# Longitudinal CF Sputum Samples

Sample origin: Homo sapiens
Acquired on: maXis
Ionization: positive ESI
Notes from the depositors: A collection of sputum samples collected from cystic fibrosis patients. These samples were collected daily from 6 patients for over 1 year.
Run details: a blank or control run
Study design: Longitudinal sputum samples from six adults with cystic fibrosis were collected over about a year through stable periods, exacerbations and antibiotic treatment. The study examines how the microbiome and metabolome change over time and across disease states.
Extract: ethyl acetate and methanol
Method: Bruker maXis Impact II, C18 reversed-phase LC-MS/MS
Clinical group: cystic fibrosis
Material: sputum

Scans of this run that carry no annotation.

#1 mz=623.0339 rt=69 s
Mass	393.969	475.994	477.990	540.006	558.021	623.027
RA	30	27	64	65	48	100

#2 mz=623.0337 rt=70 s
Mass	393.964	455.992	475.991	477.976	540.006	558.015	623.028
RA	27	23	30	23	100	32	70

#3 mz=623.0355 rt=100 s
Mass	413.984	477.986	540.010	623.034
RA	16	24	100	51

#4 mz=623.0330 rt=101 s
Mass	309.953	475.990	477.992	540.009	623.033
RA	26	37	85	55	100

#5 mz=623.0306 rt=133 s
Mass	393.971	477.993	540.006	541.012	558.012	623.031
RA	48	56	100	33	70	79

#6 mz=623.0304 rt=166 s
Mass	475.989	477.994	540.008	623.031
RA	45	42	90	100

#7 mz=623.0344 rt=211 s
Mass	393.968	455.985	477.998	540.007	558.016
RA	23	27	19	100	41

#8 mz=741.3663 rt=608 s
Mass	121.058	123.038	137.054	181.080	183.060	184.072	193.084	195.094	197.076	209.078	237.112	251.124	283.116	285.121	309.122	313.169	323.152	329.154	339.142	353.191	381.182	427.203	503.367
RA	6	15	14	13	6	100	9	11	8	7	13	9	6	7	7	7	5	5	7	7	11	6	6

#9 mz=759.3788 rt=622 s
Mass	123.037	135.077	137.053	155.104	165.050	177.087	181.083	183.060	184.072	195.099	197.074	209.076	221.117	223.094	235.125	237.111	251.121	255.124	269.132	311.147	323.112	325.156	341.155	357.154	381.174	385.180	757.515
RA	16	4	9	4	5	4	10	5	100	6	4	6	4	4	4	4	7	5	4	4	4	4	7	4	6	4	5

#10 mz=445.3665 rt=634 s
Mass	97.061	123.039	123.078	125.094	137.055	183.064	195.101	313.164	443.355	445.366
RA	4	4	4	4	5	7	3	4	5	100

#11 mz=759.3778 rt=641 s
Mass	123.037	137.056	177.088	179.068	180.108	181.081	184.072	185.073	193.081	195.098	209.078	211.094	237.106	239.125	251.129	255.119	267.117	295.154	311.148	325.160	337.166	339.291	341.155	343.182	400.209	411.197	427.232	445.364
RA	18	10	4	4	6	5	100	6	7	10	5	7	4	4	4	8	5	6	6	8	4	4	9	4	4	4	4	4

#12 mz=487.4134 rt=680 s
Mass	107.082	111.079	113.054	115.072	121.058	123.037	137.054	139.069	153.051	153.085	165.056	181.080	193.083	224.097	225.082	235.130	295.149	329.156	485.396	487.413
RA	5	4	4	4	6	12	6	5	4	4	4	5	5	4	4	5	4	5	9	100

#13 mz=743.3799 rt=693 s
Mass	123.039	137.053	177.088	181.080	184.071	193.079	195.098	197.077	237.111	251.125	253.106	255.121	265.105	267.122	269.138	329.161	339.288	341.158	355.175	367.173	369.190	381.157	381.189	385.187	397.193	427.237	605.555	741.579
RA	21	12	6	11	100	8	9	10	9	5	8	8	5	7	6	5	5	5	5	6	6	5	5	7	6	5	15	7

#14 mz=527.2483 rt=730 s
Mass	121.059	123.039	137.054	163.108	165.087	177.086	179.101	181.051	181.083	193.083	195.102	197.074	209.077	223.095	237.109	249.104	251.129	253.107	255.121	265.110	267.121	277.140	279.120	281.101	293.132	295.154	297.127	307.144
RA	33	100	26	16	27	21	19	17	45	40	41	17	67	32	31	20	22	29	39	18	26	21	21	20	18	19	20	21

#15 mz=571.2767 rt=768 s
Mass	123.039	125.021	137.053	181.081	183.062	193.080	195.099	197.077	209.080	221.114	235.133	237.110	251.123	253.105	253.140	255.119	267.122	269.138	295.151	309.134	311.147	313.162	325.161	329.154	367.171	369.189	569.318	569.493
RA	100	21	74	42	32	20	57	44	36	37	20	37	24	25	41	39	24	25	35	24	25	47	20	28	20	26	23	51

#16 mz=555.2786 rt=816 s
Mass	121.061	123.038	124.041	137.054	165.050	177.090	179.065	181.081	183.063	193.083	195.100	196.069	197.075	209.078	221.113	251.127	253.099	255.118	267.121	279.118	293.135	295.112	295.150	309.170	311.148	313.161	325.159	337.179
RA	40	100	25	64	30	25	48	82	45	35	34	28	36	67	25	51	20	35	46	36	23	36	38	32	54	28	35	23

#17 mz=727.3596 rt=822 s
Mass	123.038	137.054	181.082	193.082	197.075	209.079	237.107	255.121	267.119	281.135	295.153	323.185	329.159	369.187	397.187	425.214	685.437	686.438	687.442
RA	12	6	11	3	4	6	5	6	5	3	7	4	5	3	4	4	100	48	12

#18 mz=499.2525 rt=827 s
Mass	121.059	123.038	124.040	137.054	139.071	165.049	177.088	179.068	179.103	181.082	183.061	193.083	195.096	197.078	209.078	219.134	221.115	223.093	237.112	237.143	239.127	251.123	253.105	253.142	255.120	267.121	295.149	309.167
RA	35	100	11	28	13	10	13	14	22	38	26	24	15	13	14	11	11	20	16	11	12	17	13	10	27	11	13	10

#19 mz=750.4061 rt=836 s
Mass	123.038	137.053	181.084	183.061	197.077	209.078	210.084	239.093	249.146	255.118	265.140	293.173	307.156	309.130	325.170	329.161	379.182	381.188	385.180	387.205	395.200	441.246	693.344	709.381	710.386	710.464	711.382	712.388
RA	19	8	8	8	7	5	5	5	6	10	5	5	5	5	7	6	5	5	7	8	6	7	6	100	44	5	64	17

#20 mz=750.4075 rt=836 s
Mass	123.038	137.055	181.082	183.061	193.085	195.097	197.078	209.080	211.094	223.093	235.130	237.112	271.114	279.123	293.135	311.146	313.163	329.155	339.140	351.185	385.186	387.203	393.184	693.348	709.382	710.385	711.378	712.383
RA	8	11	14	4	6	9	4	6	4	5	4	9	4	4	4	4	5	5	4	4	5	7	4	5	100	50	39	12
